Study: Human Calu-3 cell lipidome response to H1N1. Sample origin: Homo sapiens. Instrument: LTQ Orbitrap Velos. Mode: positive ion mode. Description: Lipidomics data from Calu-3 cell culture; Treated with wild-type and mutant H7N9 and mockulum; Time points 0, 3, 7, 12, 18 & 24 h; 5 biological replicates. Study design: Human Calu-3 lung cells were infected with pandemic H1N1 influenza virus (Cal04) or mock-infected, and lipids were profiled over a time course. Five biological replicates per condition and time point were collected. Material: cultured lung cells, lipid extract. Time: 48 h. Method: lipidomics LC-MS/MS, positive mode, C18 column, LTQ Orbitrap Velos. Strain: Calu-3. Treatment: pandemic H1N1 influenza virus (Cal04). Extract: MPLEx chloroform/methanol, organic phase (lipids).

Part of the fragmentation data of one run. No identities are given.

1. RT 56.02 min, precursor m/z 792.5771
LARGE (over 25%) | 184.0899, 733.7244
MEDIUM (5 to 25%) | 185.0897, 262.2603, 425.2691, 480.2246, 526.3137, 547.4030, 609.8015, 612.5618, 630.5975, 749.6560
SMALL (up to 5%) | 774.8950

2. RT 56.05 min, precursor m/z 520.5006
LARGE (over 25%) | 264.2649
MEDIUM (5 to 25%) | 252.2653, 282.2752

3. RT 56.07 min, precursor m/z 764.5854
LARGE (over 25%) | 184.0706, 185.0742, 186.0748
MEDIUM (5 to 25%) | 187.0784
SMALL (up to 5%) | 124.9982

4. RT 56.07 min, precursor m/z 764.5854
LARGE (over 25%) | 183.9944, 185.0245, 186.0445, 705.6548
MEDIUM (5 to 25%) | 187.1179, 188.0877, 345.2984, 623.6643, 667.8270, 706.5403, 721.5757
SMALL (up to 5%) | 524.3018, 595.2366

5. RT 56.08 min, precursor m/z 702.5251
LARGE (over 25%) | 337.2692, 338.2726, 339.2754
MEDIUM (5 to 25%) | 184.0708, 264.2622, 364.2567, 365.2599, 366.2639, 561.5104
SMALL (up to 5%) | 97.1003, 123.1153, 133.8703, 137.1293, 162.1286, 266.2811, 266.7133, 387.7700, 500.0311, 561.8544

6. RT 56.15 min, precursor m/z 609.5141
LARGE (over 25%) | 279.2935, 305.3566, 591.5310
MEDIUM (5 to 25%) | 145.1212, 175.1485, 187.1886, 199.1327, 203.2312, 215.1569, 225.1848, 239.1450, 261.2873, 269.2643, 283.2110, 287.1661, 293.3525, 307.3318, 311.3282, 327.2853, 329.3210, 343.3631, 353.3445, 357.0477, 369.4200, 423.4275, 485.4349, 501.3982, 507.2669, 517.5781, 519.5225, 551.4552
SMALL (up to 5%) | 197.1208, 467.7549, 542.4500, 555.5114, 592.6163

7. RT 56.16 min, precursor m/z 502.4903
LARGE (over 25%) | 264.4469
MEDIUM (5 to 25%) | 256.4574, 349.2451, 361.4488, 415.0916

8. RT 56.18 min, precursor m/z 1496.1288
LARGE (over 25%) | 734.6665, 735.6182, 760.6057, 761.6196
MEDIUM (5 to 25%) | 736.6063, 748.6655, 749.6943, 762.7090, 774.6687, 775.9304, 917.8195, 1436.1295
SMALL (up to 5%) | 943.7141, 944.8009

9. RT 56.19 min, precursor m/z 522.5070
LARGE (over 25%) | 264.2646, 265.2680, 266.2715
MEDIUM (5 to 25%) | 252.2649, 253.2682, 254.2714, 282.2751, 283.2784, 284.2817
SMALL (up to 5%) | 504.4976

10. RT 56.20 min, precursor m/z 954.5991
LARGE (over 25%) | 264.1925, 386.3528, 548.4789, 594.2848, 604.4513, 630.7834, 653.7391, 864.9767, 897.9846, 948.1541
MEDIUM (5 to 25%) | 414.2662, 534.2925, 611.5373, 774.7192, 831.7195, 915.2714, 934.8857

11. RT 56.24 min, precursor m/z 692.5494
LARGE (over 25%) | 184.0439, 351.2800, 408.2500, 633.4707
MEDIUM (5 to 25%) | 569.1216, 674.7629

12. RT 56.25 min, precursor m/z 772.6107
LARGE (over 25%) | 184.0077, 729.5200
MEDIUM (5 to 25%) | 185.0091, 185.9709, 631.6256, 649.6321
SMALL (up to 5%) | 386.2555, 412.2803, 713.5696

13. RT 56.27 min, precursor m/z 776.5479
LARGE (over 25%) | 184.0706, 387.2841
MEDIUM (5 to 25%) | 91.0532, 93.0687, 95.0843, 107.0841, 109.0999, 119.0840, 121.0994, 131.0837, 133.0994, 185.0743, 198.0857, 292.2955, 390.2716
SMALL (up to 5%) | 105.0684, 117.0683, 135.1152, 145.0989, 310.3070

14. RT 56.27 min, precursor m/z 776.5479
LARGE (over 25%) | 387.3387, 390.3482, 758.5334
MEDIUM (5 to 25%) | 184.1446, 198.0436, 561.6344, 635.6439, 742.7120
SMALL (up to 5%) | 199.0793, 510.3861, 541.2124, 759.5167

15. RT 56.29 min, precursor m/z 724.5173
LARGE (over 25%) | 361.2691, 364.2563
MEDIUM (5 to 25%) | 93.0687, 95.0844, 105.0685, 107.0842, 109.0998, 117.0683, 119.0840, 121.0996, 129.0529, 131.0838, 133.0993, 146.9797, 147.1146, 157.0989, 171.1147, 203.1765, 266.2805, 269.2226
SMALL (up to 5%) | 97.0636, 135.1150, 145.0991, 159.1145, 161.1304, 175.1455, 185.1297

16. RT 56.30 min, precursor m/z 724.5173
LARGE (over 25%) | 361.2773, 364.2570
MEDIUM (5 to 25%) | 600.5302, 706.6176

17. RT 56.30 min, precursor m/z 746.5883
LARGE (over 25%) | 184.1135
MEDIUM (5 to 25%) | 185.1032, 186.1986, 703.6261
SMALL (up to 5%) | 477.2344, 483.4754, 704.4507, 728.7175

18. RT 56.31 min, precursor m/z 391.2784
LARGE (over 25%) | 293.3079

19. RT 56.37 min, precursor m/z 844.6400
LARGE (over 25%) | 784.6360, 785.6337
MEDIUM (5 to 25%) | 184.0628, 464.4741, 537.7100, 563.5975, 660.6347, 661.8094, 677.5381, 826.7781
SMALL (up to 5%) | 267.8660, 490.6866, 659.7776, 746.5511, 759.6896, 788.7229

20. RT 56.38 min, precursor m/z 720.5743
LARGE (over 25%) | 184.0694, 655.6727
MEDIUM (5 to 25%) | 185.1091, 467.4459, 579.9863, 597.5733, 623.3822

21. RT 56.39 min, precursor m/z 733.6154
LARGE (over 25%) | 184.0750, 292.2967, 294.2963
MEDIUM (5 to 25%) | 264.2692, 268.1950, 447.5205, 483.5366, 587.6311, 609.4011, 610.5233, 706.6196, 715.9594

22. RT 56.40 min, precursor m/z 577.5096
LARGE (over 25%) | 95.0844, 109.0998, 577.5104
MEDIUM (5 to 25%) | 93.0687, 97.1000, 107.0841, 111.1154, 121.0995, 123.1152, 135.1149, 137.1305, 149.1303, 151.1459, 239.2333, 247.2383, 265.2488
SMALL (up to 5%) | 111.0792, 125.1307, 153.1251, 163.1458, 165.1614, 221.2234

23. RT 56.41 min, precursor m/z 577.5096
LARGE (over 25%) | 136.9796, 239.2392, 247.2308, 265.2896, 521.2958
MEDIUM (5 to 25%) | 121.0049, 125.1378, 135.0972, 151.1023, 181.0123, 219.2545, 237.1771, 240.2731, 249.2538, 293.3562, 294.3078, 295.3397, 503.5202, 509.2757, 536.2916
SMALL (up to 5%) | 161.1460

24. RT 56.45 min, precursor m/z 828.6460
LARGE (over 25%) | 184.0384, 575.6029, 603.7780, 643.7181, 673.6522, 769.5370, 811.7330, 828.6344
MEDIUM (5 to 25%) | 504.4159, 576.6908, 614.4069, 621.3170, 622.2476, 687.6488, 699.3151, 718.5688, 741.5924, 756.9858, 767.6808, 810.5690
SMALL (up to 5%) | 768.6589

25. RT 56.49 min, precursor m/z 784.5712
LARGE (over 25%) | 724.6736, 725.5468
MEDIUM (5 to 25%) | 184.0853, 601.6879

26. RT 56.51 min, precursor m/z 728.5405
LARGE (over 25%) | 338.2725, 523.5007, 669.4731, 728.5452
MEDIUM (5 to 25%) | 146.9796, 184.0707, 337.2689, 339.2745, 545.4874
SMALL (up to 5%) | 392.2797, 587.5208

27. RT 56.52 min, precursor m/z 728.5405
LARGE (over 25%) | 669.4713, 670.6984
MEDIUM (5 to 25%) | 390.1491, 509.5329, 523.7855, 631.7004, 697.8291, 700.7725, 710.9429, 714.8710, 728.5321
SMALL (up to 5%) | 597.5622

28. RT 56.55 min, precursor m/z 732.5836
LARGE (over 25%) | 184.1287, 586.9019, 608.5903, 609.5471
MEDIUM (5 to 25%) | 494.3531, 585.5403, 587.6323, 607.5778, 634.7831
SMALL (up to 5%) | 269.3372, 414.9594

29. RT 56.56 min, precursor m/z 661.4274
LARGE (over 25%) | 396.8861, 605.3896
MEDIUM (5 to 25%) | 233.2772, 271.1288, 301.2842, 307.2277, 549.4584, 649.1784

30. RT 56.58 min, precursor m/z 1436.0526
LARGE (over 25%) | 577.6381, 718.5439
MEDIUM (5 to 25%) | 692.7833, 732.6400, 744.6631, 901.8147, 1377.2295
SMALL (up to 5%) | 706.7235, 719.6345

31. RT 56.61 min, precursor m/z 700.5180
LARGE (over 25%) | 337.2253, 364.2406
MEDIUM (5 to 25%) | 390.2668, 682.5323

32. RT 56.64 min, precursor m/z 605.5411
LARGE (over 25%) | 95.0844, 97.1000, 109.0998, 111.1153, 121.0995, 123.1152, 135.1149, 265.2488, 605.5406
MEDIUM (5 to 25%) | 93.0687, 96.0876, 107.0842, 137.1305, 149.1304, 151.1458, 153.1254, 163.1460, 165.1614, 247.2384, 266.2525, 267.2660, 437.1805, 493.2427, 549.3051
SMALL (up to 5%) | 98.1032, 99.0791, 110.1031, 111.0791, 122.1028, 125.1308, 136.1182, 139.1095, 177.1615, 248.2417

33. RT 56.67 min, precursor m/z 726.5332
LARGE (over 25%) | 388.3277, 390.3221, 585.6178
MEDIUM (5 to 25%) | 337.2832, 363.2796, 403.2688, 526.4401, 601.6534, 628.9175, 667.4916, 694.3610, 708.7250, 710.5848

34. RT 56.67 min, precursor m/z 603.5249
LARGE (over 25%) | 95.0844, 97.1000, 109.0998, 121.0996, 135.1150, 265.2489, 603.5259
MEDIUM (5 to 25%) | 93.0687, 107.0842, 111.1154, 123.1152, 137.1305, 149.1304, 151.1460, 163.1459, 165.1615, 247.2386
SMALL (up to 5%) | 97.0637, 111.0791, 113.0947, 125.1308, 139.1098, 153.1253, 167.1408, 177.1611, 191.1768, 205.1921

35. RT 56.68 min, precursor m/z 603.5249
LARGE (over 25%) | 265.1939, 321.2770
MEDIUM (5 to 25%) | 135.0305, 149.1277, 247.1880, 266.2177, 529.5052
SMALL (up to 5%) | 151.1394, 263.2981, 323.2973

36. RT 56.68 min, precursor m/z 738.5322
LARGE (over 25%) | 184.0708, 361.2692, 378.2718
MEDIUM (5 to 25%) | 91.0532, 93.0688, 95.0844, 105.0686, 107.0843, 109.0999, 117.0685, 119.0841, 121.0996, 129.0530, 131.0838, 133.0995, 135.1151, 147.1149, 157.0991, 171.1145, 185.0744, 186.0750, 203.1765, 269.2229, 280.2963, 349.2693
SMALL (up to 5%) | 97.0637, 145.0993, 159.1145, 161.1304, 175.1457, 185.1297, 189.1613, 375.2846, 389.2992

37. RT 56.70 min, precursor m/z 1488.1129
LARGE (over 25%) | 718.6346, 744.5891, 770.6758
MEDIUM (5 to 25%) | 603.6913, 719.6766, 720.7168, 732.7715, 742.8227, 745.6810, 758.7909, 768.6395, 769.7062, 784.8442, 795.7645
SMALL (up to 5%) | 733.6184, 746.7318, 757.7101, 901.8125, 927.9415, 1429.3395

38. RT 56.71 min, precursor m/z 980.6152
LARGE (over 25%) | 267.2462, 283.1530, 604.6533, 719.6057, 742.6229, 859.6812, 962.9362, 972.7286
MEDIUM (5 to 25%) | 221.0466, 264.9154, 284.3307, 285.2483, 295.1902, 310.3419, 353.3394, 405.9814, 429.0865, 503.1492, 524.4341, 525.6223, 656.8096, 671.9401, 680.5271, 749.7662, 760.4076, 855.6654, 906.3469, 920.8219, 921.6647, 951.6221, 974.4688

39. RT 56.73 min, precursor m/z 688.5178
LARGE (over 25%) | 325.2693, 339.2845
MEDIUM (5 to 25%) | 266.2803, 311.2538, 350.2405, 364.2561
SMALL (up to 5%) | 95.0843, 121.0996, 135.1149

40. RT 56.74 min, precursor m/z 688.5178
LARGE (over 25%) | 247.1395, 266.2262, 350.2004, 364.3752, 527.5126, 565.8460, 670.7932, 671.8767
